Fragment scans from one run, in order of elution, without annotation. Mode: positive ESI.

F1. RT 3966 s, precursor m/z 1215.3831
|Peak m/z|I(rel)|
|-----|-----|
|285.1263|29|
|355.0898|35|
|528.0344|67|
|718.6976|78|
|766.0414|35|
|787.5702|66|
|908.9214|38|
|985.8167|80|
|1034.9885|30|
|1065.0828|48|
|1116.2688|31|
|1133.9917|38|
|1141.2513|69|
|1152.2576|30|
|1155.0647|70|
|1157.8270|42|
|1197.3158|100|
|1198.0641|51|

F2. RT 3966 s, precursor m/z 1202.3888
|Peak m/z|I(rel)|
|-----|-----|
|557.4260|7|
|708.4355|10|
|732.9985|11|
|766.7360|13|
|904.3093|19|
|905.8060|7|
|946.9420|7|
|1044.1235|8|
|1073.3641|12|
|1125.4725|83|
|1126.3596|100|
|1127.1165|6|
|1144.0453|14|
|1154.5764|6|
|1159.2656|6|
|1172.0518|18|
|1186.0551|8|
|1187.2256|11|

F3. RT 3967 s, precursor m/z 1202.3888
|Peak m/z|I(rel)|
|-----|-----|
|355.0783|5|
|429.2176|4|
|692.7283|3|
|707.5375|4|
|834.6573|4|
|840.0211|3|
|861.8723|4|
|903.2185|3|
|937.4545|3|
|1056.6691|3|
|1112.2185|4|
|1125.2773|100|
|1146.0608|4|
|1153.5397|4|
|1166.1747|4|
|1183.7872|5|
|1185.2124|7|
|1185.8977|3|

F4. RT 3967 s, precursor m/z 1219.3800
|Peak m/z|I(rel)|
|-----|-----|
|355.1286|67|
|372.0253|66|
|373.2564|32|
|445.2000|19|
|801.8994|30|
|822.9194|67|
|929.8464|23|
|948.1583|33|
|1003.0409|55|
|1021.3011|38|
|1159.4948|49|
|1187.0587|68|
|1201.4030|100|

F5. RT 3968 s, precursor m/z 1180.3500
|Peak m/z|I(rel)|
|-----|-----|
|149.0448|3|
|163.0607|7|
|165.0577|4|
|223.0637|6|
|224.0631|4|
|237.0793|100|
|238.0797|46|
|239.0760|54|
|240.0772|11|
|241.0727|6|
|311.0986|4|
|312.0966|3|
|313.0982|3|

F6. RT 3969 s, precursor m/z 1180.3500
|Peak m/z|I(rel)|
|-----|-----|
|1131.2218|100|
|1180.3440|19|

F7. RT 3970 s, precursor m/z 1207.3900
|Peak m/z|I(rel)|
|-----|-----|
|445.1601|45|
|527.4685|44|
|583.6873|48|
|607.7225|42|
|639.4160|35|
|740.9530|43|
|759.5343|34|
|908.0654|60|
|1003.8445|55|
|1024.6393|36|
|1076.7993|41|
|1118.5563|59|
|1120.1552|90|
|1130.3794|69|
|1147.2500|50|
|1164.3065|32|
|1189.0830|100|
|1191.2130|36|

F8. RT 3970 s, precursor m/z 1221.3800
|Peak m/z|I(rel)|
|-----|-----|
|373.1564|29|
|413.2050|18|
|520.1025|17|
|544.6146|23|
|606.1074|21|
|697.9677|30|
|785.6160|24|
|796.3744|23|
|879.8210|36|
|903.8743|21|
|906.3300|23|
|966.9680|17|
|969.8649|49|
|1079.8524|100|
|1129.4950|26|
|1170.0881|18|
|1203.0839|39|
|1204.2896|78|

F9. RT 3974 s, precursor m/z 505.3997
|Peak m/z|I(rel)|
|-----|-----|
|221.2274|9|
|223.0735|8|
|281.0002|64|
|281.9868|45|
|283.0058|80|
|283.8735|13|
|341.0733|9|
|343.0843|8|
|416.9835|50|
|431.3278|8|
|445.4592|10|
|447.2231|13|
|459.4331|14|
|460.3668|28|
|469.5366|9|
|487.4472|100|
|488.6605|42|
|496.8265|9|

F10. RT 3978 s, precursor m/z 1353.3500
|Peak m/z|I(rel)|
|-----|-----|
|281.0991|36|
|282.0107|13|
|324.9854|38|
|341.0358|43|
|355.0051|100|
|356.1024|31|
|371.1618|84|
|372.2310|42|
|415.1583|19|
|429.1064|90|
|430.1128|58|
|445.1958|100|
|446.2166|50|
|503.1331|21|
|504.1732|36|
|593.5388|17|
|1212.0542|16|
|1335.4231|38|

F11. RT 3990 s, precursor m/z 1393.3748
|Peak m/z|I(rel)|
|-----|-----|
|573.6622|43|
|768.0572|100|
|771.5271|60|
|779.7762|34|
|841.7830|25|
|1121.9841|63|
|1204.3971|54|
|1222.1368|32|
|1306.6044|38|
|1376.3970|77|

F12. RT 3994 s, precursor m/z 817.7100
|Peak m/z|I(rel)|
|-----|-----|
|184.0699|100|
|185.0109|19|
|186.0055|6|
|798.7385|8|
|799.7368|19|

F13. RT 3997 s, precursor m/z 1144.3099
|Peak m/z|I(rel)|
|-----|-----|
|237.0233|100|
|238.0107|26|
|311.0768|36|
|341.0912|11|
|355.1145|34|
|356.0736|14|
|371.1472|14|
|385.1278|14|
|429.2045|17|
|430.1669|19|
|445.1587|18|
|446.2406|11|
|459.3195|10|
|534.1571|10|
|607.3076|11|
|608.2698|11|
|682.2892|11|
|830.3094|12|

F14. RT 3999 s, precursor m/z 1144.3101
|Peak m/z|I(rel)|
|-----|-----|
|237.0207|100|
|281.0324|17|
|311.0384|33|
|324.9794|10|
|341.0437|16|
|354.9929|31|
|371.1075|16|
|385.0315|18|
|429.0737|30|
|445.1626|16|
|459.1865|15|
|503.0839|14|
|533.1890|15|
|607.2027|17|
|681.2591|19|
|755.2391|11|
|829.2906|15|
|1112.4247|9|

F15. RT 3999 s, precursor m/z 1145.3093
|Peak m/z|I(rel)|
|-----|-----|
|149.0445|3|
|223.0635|14|
|224.0636|5|
|225.0591|3|
|237.0792|100|
|238.0798|32|
|239.0759|21|
|240.0764|3|
|311.0973|4|

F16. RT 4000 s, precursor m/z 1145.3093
|Peak m/z|I(rel)|
|-----|-----|
|237.0900|100|
|238.0581|40|
|239.1038|24|
|281.0856|16|
|311.1874|25|
|312.0859|22|
|313.0903|12|
|343.0674|12|
|355.0853|29|
|356.1390|20|
|357.1927|24|
|429.1342|21|
|431.1429|18|
|432.1125|14|
|445.4334|13|
|459.2509|13|
|608.2394|13|
|1114.3253|12|

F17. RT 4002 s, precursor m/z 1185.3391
|Peak m/z|I(rel)|
|-----|-----|
|489.1941|52|
|593.2366|23|
|745.5043|24|
|773.4949|23|
|837.7667|100|
|838.8882|53|
|872.6583|22|
|979.0568|41|
|994.9425|27|
|1007.1526|35|
|1023.3247|20|
|1094.2620|20|
|1097.9996|40|
|1099.0784|25|
|1111.1648|26|
|1126.9760|46|
|1168.1954|89|
|1168.9988|70|

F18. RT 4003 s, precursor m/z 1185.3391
|Peak m/z|I(rel)|
|-----|-----|
|429.0334|13|
|577.4525|16|
|584.5649|14|
|837.9907|20|
|848.9852|15|
|910.9625|15|
|925.9741|14|
|967.8361|12|
|1030.9525|15|
|1043.9207|13|
|1054.2777|14|
|1055.1991|13|
|1075.0728|19|
|1125.2520|52|
|1155.7948|14|
|1167.3698|100|
|1168.2063|39|
|1177.2909|27|

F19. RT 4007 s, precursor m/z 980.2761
|Peak m/z|I(rel)|
|-----|-----|
|149.0448|85|
|167.0553|15|
|221.0842|90|
|225.0428|63|
|239.0947|40|
|266.9987|8|
|281.0511|77|
|285.0096|31|
|299.0617|94|
|341.0179|66|
|344.9760|22|
|355.0698|100|
|359.0284|97|
|400.9847|14|
|415.0365|49|
|418.9939|7|
|429.0892|22|
|475.0027|7|

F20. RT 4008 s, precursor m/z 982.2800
|Peak m/z|I(rel)|
|-----|-----|
|149.0448|100|
|221.0843|68|
|225.0428|57|
|239.0942|39|
|281.0512|66|
|282.0514|22|
|285.0099|34|
|299.0616|74|
|300.0623|24|
|301.0584|23|
|341.0174|49|
|355.0699|65|
|356.0705|27|
|357.0680|27|
|359.0287|61|
|360.0285|24|
|361.0264|32|
|415.0372|22|

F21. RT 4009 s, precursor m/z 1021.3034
|Peak m/z|I(rel)|
|-----|-----|
|473.5150|34|
|555.6921|63|
|628.7313|29|
|641.6252|37|
|655.5109|36|
|828.1989|53|
|832.6730|41|
|838.9078|61|
|839.9976|63|
|876.8734|71|
|939.7092|51|
|945.8695|34|
|963.8385|80|
|977.9440|69|
|987.7589|36|
|992.3333|100|
|1002.9526|72|
|1004.1119|55|

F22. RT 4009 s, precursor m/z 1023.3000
|Peak m/z|I(rel)|
|-----|-----|
|341.1851|36|
|414.4510|22|
|464.4222|24|
|613.5813|37|
|668.2703|39|
|719.7832|28|
|787.6578|21|
|793.5703|63|
|821.7527|25|
|837.9441|28|
|893.2742|41|
|908.2518|28|
|948.7153|70|
|958.7725|24|
|969.3201|21|
|979.0616|77|
|991.0348|29|
|1005.0701|100|

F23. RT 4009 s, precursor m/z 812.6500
|Peak m/z|I(rel)|
|-----|-----|
|183.9968|14|
|208.0137|3|
|390.3421|3|
|474.3945|4|
|627.5610|100|
|628.6335|3|
|671.7025|6|
|725.5889|4|
|752.7260|6|
|753.5542|24|
|794.7782|8|
|795.6654|20|

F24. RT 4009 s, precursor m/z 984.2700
|Peak m/z|I(rel)|
|-----|-----|
|149.0449|100|
|221.0843|77|
|225.0427|58|
|281.0510|51|
|282.0519|36|
|283.0484|39|
|299.0619|71|
|300.0620|41|
|301.0590|52|
|341.0179|36|
|343.0159|37|
|355.0702|51|
|356.0704|43|
|357.0676|57|
|359.0293|51|
|360.0292|38|
|361.0265|61|
|417.0349|34|

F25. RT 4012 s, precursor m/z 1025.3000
|Peak m/z|I(rel)|
|-----|-----|
|237.1691|22|
|250.9093|17|
|355.1036|35|
|429.2015|25|
|445.2250|29|
|505.2213|26|
|527.4421|20|
|605.5637|24|
|608.4481|24|
|618.7239|39|
|692.6075|22|
|697.5531|28|
|827.8660|17|
|837.8090|100|
|839.9591|30|
|979.1626|31|
|1006.9854|18|
|1007.7328|22|

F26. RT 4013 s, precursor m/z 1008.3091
|Peak m/z|I(rel)|
|-----|-----|
|281.0255|31|
|355.1223|41|
|428.9831|100|
|456.3713|19|
|465.2029|25|
|503.1417|38|
|609.5158|32|
|655.1957|20|
|754.5657|21|
|770.8008|18|
|839.8987|23|
|863.9000|35|
|895.9890|23|
|897.6670|31|
|948.6576|26|
|963.4995|58|
|989.9872|97|
|991.0477|22|

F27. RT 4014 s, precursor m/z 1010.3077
|Peak m/z|I(rel)|
|-----|-----|
|281.1121|100|
|282.2089|55|
|399.1774|48|
|473.1143|38|
|503.1092|34|
|505.2041|39|
|587.6844|65|
|640.7666|55|
|751.2188|50|
|825.8350|51|
|856.7211|35|
|891.6833|42|
|908.9465|59|
|922.1373|70|
|949.3660|61|
|965.3457|30|
|982.5432|38|
|992.1002|56|

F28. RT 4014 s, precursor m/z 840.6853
|Peak m/z|I(rel)|
|-----|-----|
|197.0339|19|
|599.6163|3|
|601.6486|4|
|655.6210|27|
|656.6437|3|
|763.6561|4|
|777.6711|4|
|779.7212|10|
|780.6918|100|
|781.6781|40|
|795.6886|24|
|823.8530|7|

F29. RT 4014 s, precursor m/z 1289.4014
|Peak m/z|I(rel)|
|-----|-----|
|635.1964|100|
|641.7063|48|
|706.6107|34|
|767.1444|15|
|807.4504|79|
|886.6238|39|
|938.2389|47|
|1043.0151|27|
|1163.4098|86|
|1172.2579|77|
|1181.2449|60|
|1195.7479|92|
|1233.1777|31|
|1247.8989|44|
|1272.7825|53|

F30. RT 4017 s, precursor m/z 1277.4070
|Peak m/z|I(rel)|
|-----|-----|
|326.9029|21|
|574.4199|20|
|636.1826|6|
|666.3191|5|
|980.2983|22|
|1026.3965|8|
|1183.5066|22|
|1201.3229|100|
|1216.4963|10|
|1218.8556|20|
|1260.2778|25|
|1260.9490|11|

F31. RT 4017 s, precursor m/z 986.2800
|Peak m/z|I(rel)|
|-----|-----|
|149.0450|100|
|151.0418|41|
|221.0842|72|
|222.0845|32|
|223.0809|51|
|225.0430|45|
|227.0395|36|
|281.0514|37|
|282.0528|33|
|283.0485|56|
|299.0622|47|
|300.0623|35|
|301.0589|59|
|343.0159|43|
|357.0685|62|
|360.0314|33|
|361.0262|76|
|362.0262|34|

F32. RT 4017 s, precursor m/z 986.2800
|Peak m/z|I(rel)|
|-----|-----|
|281.0161|28|
|281.9976|24|
|282.9901|42|
|283.9984|23|
|343.0042|21|
|357.0384|27|
|358.0270|17|
|359.0284|15|
|430.0772|22|
|431.0807|57|
|432.0822|45|
|433.0737|44|
|505.1185|35|
|506.1383|38|
|507.1037|37|
|508.0985|18|
|969.1979|19|
|986.2712|100|

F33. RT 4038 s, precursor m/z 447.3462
|Peak m/z|I(rel)|
|-----|-----|
|85.0836|17|
|99.1012|16|
|141.0655|65|
|148.9803|5|
|289.0881|100|
|307.1322|29|
|431.0215|6|

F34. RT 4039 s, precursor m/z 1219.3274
|Peak m/z|I(rel)|
|-----|-----|
|281.1258|85|
|311.1086|88|
|340.9901|78|
|355.0987|73|
|371.1320|100|
|429.1841|88|
|430.2607|91|
|431.1396|52|
|447.2336|40|
|460.1560|42|
|461.1442|44|
|503.2164|45|
|607.3239|48|
|683.1515|41|
|757.3054|82|
|829.3914|65|
|1188.3479|39|
|1202.2759|57|

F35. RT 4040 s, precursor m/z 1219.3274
|Peak m/z|I(rel)|
|-----|-----|
|266.9135|42|
|311.1525|100|
|312.1646|57|
|341.2268|39|
|355.1104|91|
|356.2111|36|
|371.1312|68|
|372.1302|37|
|385.1774|38|
|429.1218|50|
|430.0826|62|
|445.2020|68|
|459.1913|70|
|533.2853|39|
|607.4468|49|
|608.2918|57|
|682.2714|75|
|904.3870|52|

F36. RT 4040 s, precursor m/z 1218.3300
|Peak m/z|I(rel)|
|-----|-----|
|264.9871|22|
|281.0343|17|
|311.1613|100|
|341.0708|37|
|355.0568|98|
|371.1225|39|
|385.1646|22|
|429.0907|63|
|445.2286|59|
|459.2316|53|
|503.2681|28|
|533.2627|22|
|607.2455|21|
|755.3717|23|
|829.4188|25|
|903.3124|71|
|1185.6447|39|
|1186.6882|21|

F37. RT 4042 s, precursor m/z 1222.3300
|Peak m/z|I(rel)|
|-----|-----|
|281.1053|34|
|311.1055|70|
|341.0094|40|
|355.2625|54|
|356.2216|43|
|356.9652|78|
|372.1115|50|
|387.1552|33|
|429.1379|100|
|446.2133|33|
|533.2153|42|
|536.1203|38|
|684.2148|37|
|833.2875|36|
|905.3627|41|
|1162.1948|46|
|1189.3693|38|
|1190.4054|93|

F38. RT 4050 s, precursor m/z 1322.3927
|Peak m/z|I(rel)|
|-----|-----|
|163.0606|6|
|164.1252|5|
|197.0860|6|
|225.0453|7|
|237.0791|100|
|238.0804|17|
|238.7413|4|
|281.0463|5|
|383.6833|5|
|755.6491|5|
|1000.0640|4|
|1298.5938|11|

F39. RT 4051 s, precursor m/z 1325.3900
|Peak m/z|I(rel)|
|-----|-----|
|223.0639|10|
|232.0341|6|
|237.0789|100|
|238.0793|31|
|239.0767|12|
|259.2282|5|
|709.9422|6|
|719.7301|5|
|973.1472|6|
|1098.0330|6|
|1277.6227|6|
|1296.7566|5|
|1298.0186|5|
|1298.6243|13|

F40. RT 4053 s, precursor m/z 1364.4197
|Peak m/z|I(rel)|
|-----|-----|
|726.2999|23|
|998.8562|91|
|1017.8258|59|
|1160.8407|69|
|1246.1604|76|
|1260.9957|100|

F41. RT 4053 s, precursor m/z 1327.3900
|Peak m/z|I(rel)|
|-----|-----|
|91.9113|6|
|163.0590|10|
|173.8953|7|
|201.8316|8|
|237.0791|100|
|238.0801|37|
|239.0762|28|
|240.0774|10|
|311.0988|6|
|364.9454|6|
|449.0813|7|
|508.0842|7|
|617.5714|7|
|646.3662|7|
|650.7149|7|
|806.3928|7|
|829.3464|6|
|1244.4164|8|

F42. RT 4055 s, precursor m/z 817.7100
|Peak m/z|I(rel)|
|-----|-----|
|184.0519|100|
|185.0408|13|
|186.0500|4|
|519.5084|5|
|520.4771|12|
|521.5603|6|
|522.5392|8|
|545.5419|6|
|546.5402|10|
|572.5355|9|
|573.5325|5|
|574.5579|7|
|600.5608|9|
|602.5792|5|
|782.8583|6|
|798.8187|8|
|799.7823|25|
|800.7589|54|

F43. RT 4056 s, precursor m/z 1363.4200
|Peak m/z|I(rel)|
|-----|-----|
|508.5333|29|
|655.6290|33|
|998.7949|74|
|1089.3015|76|
|1153.0347|100|

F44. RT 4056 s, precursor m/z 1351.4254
|Peak m/z|I(rel)|
|-----|-----|
|577.7781|11|
|932.6526|12|
|957.9701|12|
|964.6416|18|
|999.0319|15|
|1052.1315|14|
|1065.1500|16|
|1070.9799|10|
|1182.4149|11|
|1260.3795|17|
|1264.1661|10|
|1274.9720|29|
|1275.6019|100|
|1278.2450|15|
|1279.1766|13|
|1280.6660|11|
|1334.3059|44|
|1335.0868|13|

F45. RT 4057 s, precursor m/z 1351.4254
|Peak m/z|I(rel)|
|-----|-----|
|462.5203|6|
|585.5715|6|
|647.6877|6|
|746.5762|11|
|836.8132|8|
|928.9034|12|
|977.9583|5|
|1052.4188|13|
|1130.3336|9|
|1174.2777|9|
|1274.4401|100|
|1289.5588|9|
|1291.6581|17|
|1307.1779|12|
|1307.8357|10|
|1315.1615|7|
|1316.3551|9|
|1334.6224|6|

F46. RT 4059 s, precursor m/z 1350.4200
|Peak m/z|I(rel)|
|-----|-----|
|607.2898|15|
|619.7268|15|
|778.9004|17|
|783.5460|14|
|904.2113|21|
|1051.4910|27|
|1107.2894|15|
|1164.4210|15|
|1236.0735|18|
|1251.3292|26|
|1264.5769|16|
|1273.4218|100|
|1290.2677|49|
|1302.2178|18|
|1306.9556|18|
|1317.3197|15|
|1332.3090|41|
|1333.3472|50|

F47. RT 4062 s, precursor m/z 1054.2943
|Peak m/z|I(rel)|
|-----|-----|
|149.0449|100|
|167.0554|19|
|221.0842|84|
|222.0842|21|
|225.0428|67|
|239.0949|39|
|281.0512|59|
|282.0514|22|
|285.0096|65|
|286.0096|18|
|299.0619|81|
|300.0618|28|
|341.0180|38|
|344.9763|29|
|355.0697|43|
|356.0711|24|
|359.0285|54|
|360.0291|22|

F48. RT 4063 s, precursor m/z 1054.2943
|Peak m/z|I(rel)|
|-----|-----|
|147.0658|6|
|149.0450|61|
|167.0555|14|
|221.0844|73|
|225.0430|47|
|239.0949|34|
|266.9992|6|
|281.0515|53|
|285.0099|32|
|299.0620|70|
|341.0181|40|
|344.9766|16|
|355.0701|100|
|359.0288|54|
|400.9849|12|
|415.0370|25|
|418.9952|7|
|429.0891|11|

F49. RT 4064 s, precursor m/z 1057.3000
|Peak m/z|I(rel)|
|-----|-----|
|149.0448|100|
|221.0842|91|
|222.0845|30|
|225.0429|65|
|239.0950|40|
|281.0511|63|
|282.0511|38|
|285.0100|45|
|299.0616|82|
|300.0626|40|
|301.0584|31|
|341.0182|39|
|342.0182|33|
|355.0699|90|
|356.0703|65|
|357.0677|47|
|359.0284|48|
|361.0258|29|

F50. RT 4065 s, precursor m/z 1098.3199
|Peak m/z|I(rel)|
|-----|-----|
|341.3833|50|
|355.3370|30|
|429.1737|100|
|631.5803|20|
|665.2266|32|
|699.7438|18|
|792.7029|42|
|812.9569|43|
|837.0920|16|
|909.0386|24|
|997.4269|23|
|1009.8896|36|
|1036.5027|89|
|1038.1952|66|
|1050.5089|18|
|1062.1516|95|
|1081.4104|50|
|1082.1429|62|

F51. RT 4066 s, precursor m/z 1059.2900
|Peak m/z|I(rel)|
|-----|-----|
|149.0449|100|
|221.0841|76|
|222.0863|42|
|223.0808|50|
|225.0433|48|
|239.0944|40|
|281.0509|41|
|282.0504|30|
|283.0483|37|
|299.0626|54|
|300.0613|46|
|301.0594|51|
|355.0695|65|
|356.0700|50|
|357.0669|80|
|358.0671|42|
|359.0324|33|
|361.0249|51|

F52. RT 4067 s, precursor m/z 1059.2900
|Peak m/z|I(rel)|
|-----|-----|
|281.0456|42|
|282.0637|34|
|283.0561|42|
|341.0384|19|
|343.0662|25|
|355.0673|60|
|356.0602|77|
|357.1076|100|
|358.1053|52|
|359.0802|23|
|429.1578|22|
|430.1100|32|
|431.1270|47|
|432.1249|44|
|505.2126|41|
|506.1700|39|
|507.1813|23|
|1042.4362|22|

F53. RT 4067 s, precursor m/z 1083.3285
|Peak m/z|I(rel)|
|-----|-----|
|313.3699|26|
|355.0678|16|
|429.1612|24|
|431.1769|20|
|473.3821|17|
|535.6109|17|
|695.6778|18|
|837.8448|12|
|841.0787|23|
|890.7258|13|
|963.8864|12|
|1024.4819|20|
|1026.7485|11|
|1028.0256|41|
|1039.1982|49|
|1054.5605|14|
|1066.0714|100|
|1067.1777|29|

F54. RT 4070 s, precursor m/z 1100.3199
|Peak m/z|I(rel)|
|-----|-----|
|299.1878|40|
|356.0912|44|
|371.2253|78|
|538.5211|100|
|568.5225|35|
|740.5000|46|
|779.6313|59|
|839.7861|73|
|869.1542|71|
|879.1193|67|
|914.5789|44|
|930.0503|93|
|982.9553|65|
|999.2533|52|
|1038.1735|62|
|1040.7443|73|
|1082.1460|60|
|1083.7654|90|

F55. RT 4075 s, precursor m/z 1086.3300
|Peak m/z|I(rel)|
|-----|-----|
|325.0341|28|
|399.2391|35|
|411.1187|31|
|429.3351|67|
|431.1129|45|
|504.0875|37|
|614.5171|34|
|670.3506|25|
|782.4484|42|
|801.9456|38|
|895.6973|35|
|916.4109|40|
|921.1484|25|
|988.1243|22|
|998.2961|25|
|1000.7241|28|
|1037.1348|27|
|1068.0256|100|

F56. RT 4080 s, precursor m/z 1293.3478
|Peak m/z|I(rel)|
|-----|-----|
|99.1305|5|
|223.0634|9|
|237.0793|100|
|238.0800|20|
|239.0768|8|
|287.7728|5|
|311.0984|9|
|322.3171|5|
|351.7591|5|
|477.2431|6|
|577.4802|6|
|673.2352|5|
|718.9470|5|
|752.3298|5|
|869.8829|5|
|870.6075|5|
|881.5906|6|
|1277.9980|6|

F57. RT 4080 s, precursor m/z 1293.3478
|Peak m/z|I(rel)|
|-----|-----|
|311.1037|52|
|312.1323|35|
|341.0168|43|
|355.0307|100|
|356.0968|24|
|357.0645|29|
|371.1455|25|
|385.1429|28|
|429.1479|62|
|431.1543|42|
|445.1964|26|
|459.2085|26|
|504.1615|33|
|609.2578|38|
|755.0706|42|
|977.1542|36|
|978.3273|35|
|979.3639|72|

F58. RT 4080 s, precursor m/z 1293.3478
|Peak m/z|I(rel)|
|-----|-----|
|160.9945|5|
|201.9318|5|
|223.0633|10|
|234.8484|5|
|237.0791|100|
|238.0796|22|
|247.2503|5|
|289.2390|7|
|321.8705|5|
|430.0616|5|
|482.5620|5|
|671.7319|5|
|1024.4542|5|
|1194.9420|6|
|1283.9843|5|

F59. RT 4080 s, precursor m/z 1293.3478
|Peak m/z|I(rel)|
|-----|-----|
|281.0519|48|
|311.1365|97|
|341.0725|44|
|355.0153|100|
|356.0839|47|
|371.0850|49|
|372.1572|29|
|385.2025|40|
|429.1059|59|
|430.0109|34|
|445.0938|35|
|459.1523|55|
|607.3491|43|
|681.2208|36|
|755.1944|60|
|977.1812|39|
|1260.4829|41|
|1261.3531|43|

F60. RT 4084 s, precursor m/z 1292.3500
|Peak m/z|I(rel)|
|-----|-----|
|267.0290|11|
|281.0515|28|
|311.0710|63|
|341.0386|36|
|355.1155|82|
|371.0740|41|
|385.1147|28|
|429.0506|100|
|445.0887|32|
|459.2654|28|
|503.1404|24|
|533.3282|26|
|607.2181|57|
|681.2965|39|
|755.3304|42|
|903.1501|14|
|977.2164|34|
|1260.4354|32|

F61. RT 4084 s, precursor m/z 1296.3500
|Peak m/z|I(rel)|
|-----|-----|
|266.9285|52|
|311.0255|82|
|326.9911|43|
|329.2498|44|
|355.1625|84|
|356.1970|45|
|357.0762|40|
|371.1138|65|
|430.1296|64|
|831.6534|43|
|833.4036|47|
|907.2941|65|
|980.2661|45|
|1247.3320|41|
|1263.3196|50|
|1264.3510|100|
|1278.0850|61|
|1296.3508|55|

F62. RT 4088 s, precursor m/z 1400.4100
|Peak m/z|I(rel)|
|-----|-----|
|759.3157|4|
|906.5939|17|
|964.1196|6|
|979.4066|16|
|1034.0923|5|
|1128.2826|11|
|1129.0974|19|
|1350.0242|19|
|1350.6868|18|
|1351.4270|100|
|1354.3470|12|
|1356.8588|12|
|1365.2493|3|
|1400.3977|29|

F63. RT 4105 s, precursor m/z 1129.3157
|Peak m/z|I(rel)|
|-----|-----|
|149.0448|87|
|167.0552|20|
|221.0842|100|
|225.0428|62|
|239.0947|45|
|281.0509|62|
|285.0094|46|
|299.0617|77|
|300.0617|20|
|341.0172|53|
|342.0179|21|
|355.0698|93|
|356.0703|33|
|357.0676|29|
|359.0282|71|
|360.0275|34|
|361.0263|19|
|415.0371|25|

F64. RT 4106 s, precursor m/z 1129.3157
|Peak m/z|I(rel)|
|-----|-----|
|149.0449|90|
|221.0842|92|
|222.0839|18|
|225.0428|73|
|239.0949|46|
|281.0511|60|
|282.0516|16|
|285.0094|43|
|299.0616|78|
|300.0621|22|
|341.0180|56|
|342.0182|18|
|355.0697|100|
|356.0703|44|
|359.0284|84|
|360.0283|28|
|415.0365|19|
|429.0884|22|

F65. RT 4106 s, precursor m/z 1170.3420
|Peak m/z|I(rel)|
|-----|-----|
|356.3164|15|
|503.6003|35|
|506.5251|14|
|697.5509|17|
|753.6454|18|
|809.7271|12|
|919.5547|18|
|934.9083|34|
|937.8966|23|
|961.8846|12|
|1044.3031|27|
|1054.9821|37|
|1118.9109|18|
|1119.6050|15|
|1128.4060|11|
|1136.2368|44|
|1153.1532|100|
|1154.6565|19|

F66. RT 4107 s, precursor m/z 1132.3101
|Peak m/z|I(rel)|
|-----|-----|
|149.0449|100|
|221.0842|95|
|222.0855|32|
|223.0806|27|
|225.0426|64|
|239.0946|39|
|281.0514|48|
|285.0101|30|
|299.0616|56|
|301.0581|32|
|341.0182|29|
|343.0150|29|
|355.0694|76|
|356.0702|49|
|357.0676|57|
|359.0296|60|
|360.0287|37|
|361.0255|43|

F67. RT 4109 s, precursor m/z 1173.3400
|Peak m/z|I(rel)|
|-----|-----|
|250.8788|44|
|342.1435|62|
|355.2238|70|
|356.0194|48|
|429.1966|56|
|445.2364|61|
|446.4261|100|
|450.2283|63|
|594.1221|48|
|668.3746|72|
|911.8638|42|
|915.8624|32|
|923.8810|37|
|986.1344|35|
|1096.3694|54|
|1128.0447|42|
|1155.3029|46|
|1156.0758|88|

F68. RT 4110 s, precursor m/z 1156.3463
|Peak m/z|I(rel)|
|-----|-----|
|281.2211|52|
|341.1564|50|
|355.1594|84|
|356.1534|67|
|429.1987|91|
|504.1652|68|
|592.5418|40|
|634.0427|40|
|923.9539|47|
|942.4333|48|
|982.3599|43|
|987.9283|40|
|1097.3196|45|
|1100.9917|51|
|1112.5724|44|
|1121.0636|40|
|1139.1826|81|
|1140.1196|100|

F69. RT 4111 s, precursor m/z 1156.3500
|Peak m/z|I(rel)|
|-----|-----|
|281.1095|18|
|355.0462|48|
|429.1030|100|
|437.3151|18|
|503.2735|31|
|594.5439|20|
|686.4637|17|
|757.5624|17|
|928.1399|25|
|985.2946|20|
|1068.9384|17|
|1090.9454|32|
|1111.3440|31|
|1120.9069|37|
|1138.0891|67|
|1139.1017|21|
|1141.3359|32|
|1156.3420|81|

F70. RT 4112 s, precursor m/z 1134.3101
|Peak m/z|I(rel)|
|-----|-----|
|282.0274|22|
|341.1036|30|
|343.0475|31|
|344.1019|25|
|355.1387|44|
|356.0639|45|
|357.0900|92|
|358.0550|44|
|359.0970|26|
|429.1830|41|
|430.0814|49|
|431.1250|100|
|432.1322|58|
|433.0884|57|
|505.2275|29|
|506.2452|24|
|507.1367|25|
|1117.4423|29|

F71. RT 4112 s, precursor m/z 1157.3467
|Peak m/z|I(rel)|
|-----|-----|
|281.0816|89|
|341.1299|31|
|355.1995|32|
|430.2299|100|
|432.0903|34|
|506.2637|32|
|544.3887|36|
|651.9016|31|
|720.7153|60|
|736.2729|37|
|769.2744|52|
|1075.7275|49|
|1093.9011|63|
|1096.2709|48|
|1098.9962|38|
|1106.3762|45|
|1113.8245|48|
|1141.9083|67|

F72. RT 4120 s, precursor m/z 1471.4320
|Peak m/z|I(rel)|
|-----|-----|
|599.5206|6|
|854.6230|4|
|1199.6399|9|
|1201.0283|25|
|1420.7460|11|
|1423.4806|100|

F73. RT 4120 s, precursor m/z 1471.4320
|Peak m/z|I(rel)|
|-----|-----|
|904.2974|10|
|978.3903|5|
|1052.4121|3|
|1200.5295|23|
|1225.7142|11|
|1421.5580|7|
|1422.4614|100|

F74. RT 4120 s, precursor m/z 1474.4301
|Peak m/z|I(rel)|
|-----|-----|
|429.1237|4|
|599.5292|7|
|601.5239|3|
|727.2384|6|
|855.7079|3|
|873.4634|8|
|903.0082|5|
|906.5490|3|
|1128.5271|3|
|1159.9415|9|
|1202.5779|3|
|1218.9325|4|
|1274.8544|6|
|1346.3241|3|
|1424.1244|10|
|1425.3948|100|

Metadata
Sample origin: Mus musculus
Instrument: LTQ Orbitrap Velos
Study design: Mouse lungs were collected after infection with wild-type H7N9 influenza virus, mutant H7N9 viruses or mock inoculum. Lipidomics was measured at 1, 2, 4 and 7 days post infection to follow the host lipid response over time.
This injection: method: lipidomics LC-MS/MS positive mode, LTQ Orbitrap Velos; time: 7 days; material: lung
Dataset: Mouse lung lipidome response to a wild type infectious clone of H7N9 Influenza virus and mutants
